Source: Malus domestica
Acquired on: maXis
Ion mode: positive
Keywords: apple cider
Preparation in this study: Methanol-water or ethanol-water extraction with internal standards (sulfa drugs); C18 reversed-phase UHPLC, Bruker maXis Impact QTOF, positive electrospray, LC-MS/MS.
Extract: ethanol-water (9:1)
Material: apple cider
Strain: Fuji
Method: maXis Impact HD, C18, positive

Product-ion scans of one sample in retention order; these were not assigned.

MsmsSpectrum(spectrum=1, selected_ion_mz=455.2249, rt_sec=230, masses=[143.094, 193.052, 200.042, 203.050, 291.155, 292.157, 293.138, 293.173, 294.170, 453.174, 455.226], heights=[6, 6, 7, 7, 100, 17, 7, 33, 7, 11, 14])

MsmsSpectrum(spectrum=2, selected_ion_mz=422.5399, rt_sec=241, masses=[116.990, 131.002, 149.013, 167.021, 202.103, 221.032, 241.059], heights=[19, 79, 100, 58, 28, 19, 22])

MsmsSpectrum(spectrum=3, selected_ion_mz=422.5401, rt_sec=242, masses=[123.118, 131.001, 135.000, 149.010, 150.018, 158.996, 167.024, 189.005, 200.045, 202.109, 223.050, 239.046, 277.055, 393.975], heights=[30, 73, 23, 100, 23, 26, 40, 22, 31, 45, 22, 24, 22, 21])

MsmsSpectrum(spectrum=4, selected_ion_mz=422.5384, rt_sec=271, masses=[98.976, 123.117, 131.002, 149.012, 167.023, 202.108, 203.023, 223.009, 223.045, 241.062, 255.039, 259.121, 265.064, 277.132, 413.977], heights=[13, 12, 42, 100, 51, 22, 16, 14, 19, 13, 13, 14, 16, 28, 13])

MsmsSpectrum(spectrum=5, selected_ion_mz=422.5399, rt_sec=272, masses=[102.088, 131.003, 149.013, 167.021, 177.009, 205.036, 393.969], heights=[18, 85, 100, 31, 26, 16, 13])

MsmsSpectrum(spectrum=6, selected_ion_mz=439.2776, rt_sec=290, masses=[98.975, 145.044, 159.000, 170.995, 177.009, 189.000, 191.038, 201.003, 202.109, 219.017, 221.030, 237.030, 239.045, 249.027, 257.055, 275.008, 281.051, 299.068, 421.272, 439.279], heights=[1, 1, 2, 1, 2, 1, 2, 1, 2, 1, 3, 1, 11, 1, 4, 2, 3, 1, 1, 100])

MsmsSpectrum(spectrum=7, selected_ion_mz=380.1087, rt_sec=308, masses=[119.017, 127.038, 129.031, 134.022, 140.023, 145.048, 146.021, 150.035, 155.029, 156.035, 161.028, 162.034, 164.033, 165.040, 170.034, 170.993, 171.038, 176.031, 182.032, 182.994, 183.040, 189.005, 191.039, 192.047, 200.044, 201.051, 202.060, 202.107, 203.053, 207.018, 209.049, 219.017, 239.046, 255.032, 257.049, 290.079], heights=[4, 4, 5, 4, 5, 4, 8, 5, 23, 14, 6, 7, 11, 6, 10, 7, 4, 4, 9, 4, 4, 6, 40, 11, 100, 30, 8, 4, 49, 5, 17, 8, 8, 4, 4, 4])

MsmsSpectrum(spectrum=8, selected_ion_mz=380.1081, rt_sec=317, masses=[127.038, 129.032, 133.066, 138.035, 146.024, 149.027, 155.028, 156.037, 158.997, 161.029, 162.035, 164.033, 165.043, 170.034, 170.997, 171.042, 179.040, 182.031, 183.044, 189.009, 191.038, 192.045, 193.042, 200.043, 201.006, 201.052, 202.058, 202.109, 203.051, 207.018, 209.050, 219.019, 221.036, 239.045, 257.057, 290.076], heights=[6, 3, 3, 5, 5, 4, 14, 8, 4, 4, 8, 6, 6, 9, 3, 7, 3, 7, 4, 5, 35, 12, 3, 100, 6, 27, 15, 3, 51, 4, 10, 6, 4, 3, 4, 5])

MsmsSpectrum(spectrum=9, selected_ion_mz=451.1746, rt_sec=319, masses=[133.064, 134.072, 191.038, 200.044, 202.106, 207.022, 279.038, 281.069, 451.173], heights=[8, 5, 17, 24, 6, 6, 5, 6, 100])

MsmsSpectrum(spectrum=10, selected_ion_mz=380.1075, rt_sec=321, masses=[127.041, 128.024, 129.032, 134.019, 140.023, 146.025, 155.029, 156.037, 161.029, 162.035, 164.035, 165.042, 167.026, 170.034, 171.038, 176.034, 177.006, 182.033, 183.041, 185.040, 189.007, 191.040, 192.046, 200.044, 201.051, 202.061, 202.106, 203.052, 207.015, 209.047, 219.020, 221.033, 237.028, 239.043, 255.034, 257.056], heights=[3, 6, 6, 5, 8, 10, 27, 13, 5, 4, 9, 8, 3, 15, 4, 5, 4, 11, 6, 3, 6, 41, 13, 100, 33, 8, 4, 74, 4, 13, 7, 5, 7, 7, 4, 4])

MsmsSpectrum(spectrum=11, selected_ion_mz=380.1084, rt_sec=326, masses=[97.027, 125.016, 127.039, 140.026, 146.023, 149.031, 155.028, 156.037, 161.026, 162.036, 164.032, 165.038, 167.028, 170.034, 170.999, 171.044, 173.035, 176.035, 177.009, 182.034, 183.038, 189.005, 191.038, 192.047, 200.044, 201.005, 201.051, 202.061, 203.052, 209.048, 219.018, 221.030, 237.029, 239.045, 257.054, 290.075], heights=[4, 3, 3, 4, 6, 4, 20, 9, 5, 7, 8, 4, 3, 8, 4, 5, 6, 4, 4, 9, 5, 5, 37, 14, 100, 3, 55, 13, 76, 14, 6, 3, 4, 6, 3, 4])

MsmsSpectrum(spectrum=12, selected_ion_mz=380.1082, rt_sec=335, masses=[85.029, 119.015, 125.017, 138.038, 141.030, 145.049, 146.023, 150.038, 155.030, 156.036, 158.996, 161.028, 164.035, 165.042, 170.033, 171.040, 177.005, 179.041, 182.032, 189.006, 191.039, 192.045, 195.023, 200.043, 201.005, 201.051, 202.057, 203.052, 209.051, 219.018, 221.032, 237.030, 239.043, 257.032, 257.057, 290.074], heights=[3, 5, 3, 3, 3, 6, 6, 3, 15, 11, 5, 11, 10, 3, 14, 6, 3, 3, 7, 5, 25, 9, 3, 100, 4, 42, 7, 64, 13, 6, 4, 4, 5, 4, 3, 5])

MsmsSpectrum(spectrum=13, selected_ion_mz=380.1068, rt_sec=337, masses=[98.975, 110.011, 119.018, 127.037, 140.025, 145.049, 146.020, 147.033, 152.023, 153.031, 155.030, 156.037, 158.996, 161.024, 162.037, 164.034, 165.041, 170.032, 170.996, 171.041, 176.034, 182.033, 183.041, 189.008, 191.039, 192.047, 200.044, 201.015, 201.051, 202.058, 203.052, 209.049, 219.018, 237.023, 239.043, 257.052], heights=[4, 3, 4, 4, 4, 4, 4, 3, 3, 4, 13, 9, 4, 4, 3, 9, 4, 8, 4, 4, 4, 8, 4, 5, 27, 9, 100, 4, 39, 11, 55, 10, 6, 3, 10, 5])

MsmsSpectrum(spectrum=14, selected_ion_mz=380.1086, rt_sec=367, masses=[85.028, 97.027, 119.017, 127.041, 129.029, 138.034, 146.023, 147.032, 149.028, 152.024, 155.027, 156.035, 158.996, 161.027, 162.035, 164.032, 165.042, 170.032, 171.044, 173.024, 179.038, 182.035, 189.007, 191.038, 192.048, 200.044, 201.010, 201.051, 202.055, 203.053, 209.050, 219.018, 237.027, 239.043, 261.026, 290.081], heights=[4, 3, 5, 7, 4, 3, 7, 6, 5, 6, 20, 11, 5, 10, 5, 7, 5, 6, 3, 4, 4, 5, 9, 33, 11, 100, 4, 37, 8, 62, 9, 5, 4, 4, 4, 4])

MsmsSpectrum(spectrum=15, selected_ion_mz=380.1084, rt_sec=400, masses=[97.030, 109.027, 110.016, 115.037, 119.019, 127.039, 128.021, 134.021, 138.033, 145.050, 146.022, 149.026, 152.025, 155.028, 156.035, 161.028, 162.036, 164.034, 170.037, 170.994, 171.029, 173.028, 176.038, 177.004, 179.040, 182.036, 189.005, 191.038, 192.045, 200.044, 201.052, 202.057, 203.052, 209.049, 219.016, 257.052], heights=[3, 5, 5, 3, 5, 4, 4, 4, 7, 4, 4, 4, 5, 24, 12, 10, 5, 12, 11, 5, 4, 6, 4, 6, 5, 8, 10, 40, 10, 100, 41, 7, 63, 13, 6, 4])

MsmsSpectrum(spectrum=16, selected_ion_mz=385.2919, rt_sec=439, masses=[118.084, 135.000, 203.052, 204.058, 205.067, 206.066, 324.323, 385.294], heights=[8, 4, 100, 6, 58, 4, 4, 29])

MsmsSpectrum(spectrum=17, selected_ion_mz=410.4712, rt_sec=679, masses=[132.989, 135.001, 184.982, 410.474], heights=[5, 12, 18, 100])

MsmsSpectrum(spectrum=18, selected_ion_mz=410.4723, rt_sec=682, masses=[135.002, 146.888, 184.978, 205.066, 410.469], heights=[13, 5, 13, 6, 100])

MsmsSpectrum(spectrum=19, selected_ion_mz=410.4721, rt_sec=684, masses=[135.002, 179.027, 184.979, 205.056, 410.471], heights=[6, 4, 10, 5, 100])

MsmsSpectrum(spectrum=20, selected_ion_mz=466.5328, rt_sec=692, masses=[132.989, 135.001, 158.966, 179.028, 184.976, 193.005, 200.974, 466.534], heights=[3, 3, 3, 10, 2, 3, 4, 100])

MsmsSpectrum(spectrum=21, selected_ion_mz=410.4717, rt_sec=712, masses=[132.989, 134.999, 179.030, 184.978, 203.054, 205.069, 207.025, 410.471], heights=[3, 4, 2, 11, 3, 4, 5, 100])

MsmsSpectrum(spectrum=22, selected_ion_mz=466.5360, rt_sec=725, masses=[132.987, 135.004, 158.961, 200.978, 466.535], heights=[3, 15, 2, 5, 100])

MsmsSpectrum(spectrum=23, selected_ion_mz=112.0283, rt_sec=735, masses=[56.968, 57.938, 59.932, 72.937, 84.015, 90.947, 92.948, 93.021, 97.010, 98.010, 99.945, 100.944, 101.950, 102.955, 103.944, 106.016, 107.014, 108.012], heights=[37, 78, 60, 47, 36, 69, 35, 72, 100, 23, 48, 31, 38, 43, 34, 44, 32, 26])

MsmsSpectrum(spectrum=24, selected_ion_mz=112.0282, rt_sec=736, masses=[56.967, 72.937, 82.982, 84.015, 90.949, 93.020, 97.011, 98.009, 98.977, 99.949, 100.947, 100.991, 101.950, 103.942, 104.949, 108.957], heights=[60, 53, 65, 31, 44, 100, 24, 43, 28, 64, 23, 22, 37, 31, 20, 35])

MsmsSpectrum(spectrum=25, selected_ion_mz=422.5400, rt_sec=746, masses=[112.992, 116.985, 131.001, 149.011, 153.004, 167.021, 224.916, 247.905, 267.939, 281.920], heights=[19, 12, 92, 100, 8, 51, 9, 16, 9, 9])

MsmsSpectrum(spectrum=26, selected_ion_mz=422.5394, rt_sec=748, masses=[98.974, 112.992, 119.001, 131.001, 132.004, 149.012, 166.981, 167.022, 253.913, 267.937, 279.918, 289.939, 351.955, 393.969, 415.968], heights=[12, 11, 16, 87, 9, 100, 10, 57, 8, 10, 10, 8, 9, 12, 9])
